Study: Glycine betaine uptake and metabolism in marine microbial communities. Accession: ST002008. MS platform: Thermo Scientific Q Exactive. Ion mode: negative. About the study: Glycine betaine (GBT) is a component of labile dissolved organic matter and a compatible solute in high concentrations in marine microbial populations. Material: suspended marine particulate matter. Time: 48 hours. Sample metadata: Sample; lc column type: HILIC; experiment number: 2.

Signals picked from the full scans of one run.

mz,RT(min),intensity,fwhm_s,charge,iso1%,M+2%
223.8934,7.14,1.6e5,32,-,-,-
128.0091,7.14,1.0e5,7,-,-,-
138.0188,7.16,1.1e5,15,-,-,-
72.9919,7.17,1.6e5,9,-,-,-
214.0806,7.19,2.2e5,49,-,-,-
101.0233,7.19,1.5e5,16,-,-,-
227.2016,7.19,1.2e5,10,-,-,-
89.0233,7.20,1.3e5,6,-,-,-
139.0158,7.20,1.2e5,7,-,-,-
307.6777,7.22,1.9e5,65,-,-,-
154.0866,7.22,1.4e5,13,-,-,-
164.0346,7.22,1.3e5,24,-,-,-
176.8490,7.23,2.3e5,16,-,-,-
208.0612,7.23,1.3e5,34,-,-,-
145.0510,7.25,4.1e5,5,-,-,-
169.8489,7.25,3.5e5,50,-,-,-
61.0099,7.25,2.0e5,9,-,-,-
114.0186,7.25,1.7e5,12,-,-,-
109.0396,7.27,7.4e5,5,-,-,-
92.0242,7.27,3.0e5,6,-,-,-
150.0664,7.27,1.5e5,6,-,-,-
74.0235,7.27,1.4e5,6,-,-,-
193.0501,7.30,1.6e5,17,-,-,-
227.8773,7.31,2.2e5,26,-,-,-
181.8416,7.33,3.3e5,48,-,-,-
286.7311,7.33,1.4e5,6,-,-,-
184.8224,7.34,5.5e5,58,-,-,-
306.6783,7.34,5.1e5,55,-,-,-
358.8738,7.34,1.6e5,26,-,-,-
80.0105,7.34,1.6e5,14,-,-,-
148.0506,7.34,1.1e5,7,-,-,-
220.8939,7.36,1.5e5,6,-,-,-
216.8978,7.36,1.3e5,12,-,-,-
167.8508,7.37,2.5e5,53,-,-,-
157.0116,7.37,1.3e5,7,-,-,-
60.9775,7.39,2.1e5,27,-,-,-
134.0350,7.42,2.6e5,18,-,-,-
136.0506,7.42,2.3e5,5,-,-,-
171.0668,7.42,2.2e5,12,-,-,-
110.0349,7.42,1.8e5,20,-,-,-
111.0553,7.42,1.8e5,18,-,-,-
159.0669,7.42,1.4e5,9,-,-,-
105.0447,7.44,2.7e5,9,-,-,-
120.0556,7.44,2.5e5,16,-,-,-
300.6847,7.44,2.1e5,24,-,-,-
118.0400,7.44,2.0e5,11,-,-,-
63.9995,7.44,1.5e5,7,-,-,-
130.0401,7.48,2.2e5,15,-,-,-
132.0557,7.50,5.5e5,15,-,-,-
114.9351,7.50,5.0e5,7,-,-,-
356.8758,7.51,1.8e5,22,-,-,-
304.6806,7.53,6.8e5,56,-,-,-
302.6828,7.53,5.2e5,51,-,-,-
227.2016,7.53,1.3e5,18,-,-,-
131.0353,7.53,1.1e5,9,-,-,-
157.0115,7.53,1.1e5,10,-,-,-
61.0051,7.54,3.9e5,9,-,-,-
96.9763,7.54,1.5e5,19,-,-,-
138.0187,7.54,1.1e5,17,-,-,-
60.9735,7.56,1.4e5,5,-,-,-
61.0040,7.57,5.5e5,8,-,-,-
60.9796,7.57,3.6e5,6,-,-,-
61.0271,7.57,3.3e5,11,-,-,-
235.9114,7.57,2.2e5,19,-,-,-
115.0390,7.57,1.3e5,6,-,-,-
92.0494,7.59,1.2e5,7,-,-,-
61.0100,7.61,2.2e5,5,-,-,-
308.6765,7.62,2.7e5,44,-,-,-
114.9352,7.64,4.8e5,16,-,-,-
252.8842,7.64,1.0e5,15,-,-,-
163.8958,7.65,9.9e4,9,-,-,-
171.8471,7.67,1.3e5,18,-,-,-
90.9702,7.68,2.0e5,19,-,-,-
114.0186,7.68,1.5e5,17,-,-,-
301.6735,7.68,1.2e5,15,-,-,-
301.8891,7.70,1.5e5,8,-,-,-
105.0447,7.71,1.0e5,14,-,-,-
87.0188,7.73,1.2e5,18,-,-,-
61.0359,7.74,3.4e5,82,-,-,-
61.9988,7.74,2.2e5,10,-,-,-
60.9782,7.76,2.2e5,11,-,-,-
74.9926,7.76,2.0e5,37,-,-,-
102.0549,7.77,1.5e5,50,-,-,-
261.7296,7.77,1.2e5,6,-,-,-
60.9568,7.79,2.9e5,39,-,-,-
92.0242,7.79,1.8e5,11,-,-,-
72.0079,7.79,1.1e5,11,-,-,-
257.7338,7.80,2.3e5,9,-,-,-
260.7306,7.80,2.0e5,6,-,-,-
178.8146,7.80,1.6e5,16,-,-,-
255.7357,7.80,9.5e4,7,-,-,-
114.9351,7.82,4.7e5,5,-,-,-
259.7316,7.82,2.9e5,8,-,-,-
123.9010,7.83,4.0e5,15,-,-,-
132.8665,7.83,1.6e5,4,-,-,-
211.7860,7.83,1.5e5,8,-,-,-
80.0105,7.83,1.4e5,23,-,-,-
125.8989,7.85,1.0e5,19,-,-,-
60.9568,7.86,2.8e5,24,-,-,-
348.8699,7.86,2.6e5,13,-,-,-
